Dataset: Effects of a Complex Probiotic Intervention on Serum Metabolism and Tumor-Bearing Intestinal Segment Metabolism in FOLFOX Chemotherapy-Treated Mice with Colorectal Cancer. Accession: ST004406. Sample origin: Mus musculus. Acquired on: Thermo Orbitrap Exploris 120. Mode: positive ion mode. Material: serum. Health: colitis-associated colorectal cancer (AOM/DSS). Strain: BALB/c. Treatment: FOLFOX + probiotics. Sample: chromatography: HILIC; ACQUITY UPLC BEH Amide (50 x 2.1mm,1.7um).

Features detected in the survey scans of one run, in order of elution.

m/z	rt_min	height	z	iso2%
842.850	4.56	2.4e5	2	-
581.920	4.56	2.3e5	3	-
281.049	4.56	2.2e5	-	-
870.428	4.56	1.7e5	2	-
375.099	4.56	1.6e5	-	-
91.264	4.56	1.5e5	-	-
850.836	4.56	1.3e5	2	-
386.125	4.56	1.1e5	-	-
789.322	4.56	9.9e4	2	-
430.162	4.56	9.6e4	-	-
853.842	4.56	7.9e4	2	-
288.088	4.56	7.5e4	-	-
446.136	4.56	6.5e4	-	-
280.092	4.56	6.0e4	-	-
144.928	4.56	5.6e4	-	-
289.072	4.56	5.3e4	-	-
297.022	4.56	4.6e4	-	-
265.116	4.56	4.5e4	-	-
883.897	4.58	3.3e5	-	-
776.350	4.58	9.1e4	-	-
266.173	4.58	9.1e4	-	-
777.357	4.58	7.6e4	2	-
291.155	4.58	5.8e4	-	-
307.150	4.58	5.8e4	-	-
85.594	4.58	5.0e4	-	-
798.341	4.59	1.4e5	2	-
402.098	4.59	9.0e4	-	-
257.100	4.59	5.5e4	-	-
606.943	4.60	1.4e6	3	-
599.615	4.60	1.1e6	3	-
848.396	4.60	9.0e5	2	-
909.911	4.60	4.6e5	2	-
318.203	4.60	1.6e5	-	-
1093.417	4.60	1.5e5	-	-
99.881	4.60	1.4e5	-	-
99.936	4.60	1.2e5	-	-
818.335	4.60	1.1e5	2	-
937.149	4.60	1.0e5	-	-
1090.416	4.60	9.6e4	-	-
1093.665	4.60	9.3e4	-	-
917.898	4.60	9.2e4	2	-
98.975	4.60	8.2e4	-	-
859.891	4.60	8.0e4	-	-
971.375	4.60	7.9e4	-	-
612.600	4.60	7.2e4	-	-
205.118	4.60	6.7e4	-	-
170.129	4.60	6.4e4	-	-
252.157	4.60	5.7e4	-	-
247.165	4.60	5.4e4	-	-
969.485	4.60	5.0e4	-	-
263.038	4.60	4.4e4	-	-
806.338	4.61	2.3e5	2	-
814.852	4.61	2.1e5	2	-
573.260	4.61	1.8e5	3	-
1090.542	4.61	1.2e5	-	-
876.392	4.61	9.5e4	2	-
318.130	4.61	8.9e4	-	-
239.001	4.61	7.7e4	-	-
170.083	4.61	6.9e4	-	-
294.174	4.61	5.2e4	-	-
969.595	4.61	4.7e4	-	-
224.128	4.61	4.5e4	-	-
316.979	4.61	4.5e4	-	-
304.162	4.63	7.5e5	1	-
262.051	4.63	4.7e5	-	-
206.055	4.63	1.1e5	-	-
597.926	4.63	9.1e4	3	-
597.258	4.63	9.0e4	-	-
217.155	4.63	7.5e4	-	-
1095.290	4.63	7.2e4	2	-
1091.291	4.63	6.0e4	2	-
884.389	4.64	5.1e5	2	-
895.379	4.64	2.1e5	2	-
1092.166	4.64	1.2e5	2	-
1093.915	4.64	6.7e4	1	-
171.090	4.64	6.4e4	-	-
971.929	4.64	6.4e4	-	-
971.263	4.64	5.4e4	-	-
1098.288	4.64	4.7e4	-	-
1093.045	4.65	1.7e5	1	34
293.171	4.65	9.4e4	-	-
1091.168	4.65	6.8e4	-	-
184.083	4.65	5.6e4	-	-
276.156	4.66	4.2e5	1	-
1092.418	4.66	1.6e5	2	-
1093.293	4.66	1.3e5	1	-
1090.917	4.66	1.3e5	-	-
1092.292	4.66	1.2e5	-	-
241.031	4.66	8.5e4	-	-
1095.540	4.66	6.5e4	2	-
971.154	4.66	5.9e4	-	-
1095.167	4.66	5.0e4	2	-
110.071	4.68	2.1e6	-	-
221.150	4.68	7.8e5	-	-
1093.791	4.68	8.0e4	-	-
1090.291	4.68	7.9e4	-	-
1092.041	4.68	6.6e4	2	-
1094.414	4.68	5.4e4	1	-
1090.164	4.69	6.7e4	-	-
972.040	4.69	4.8e4	-	-
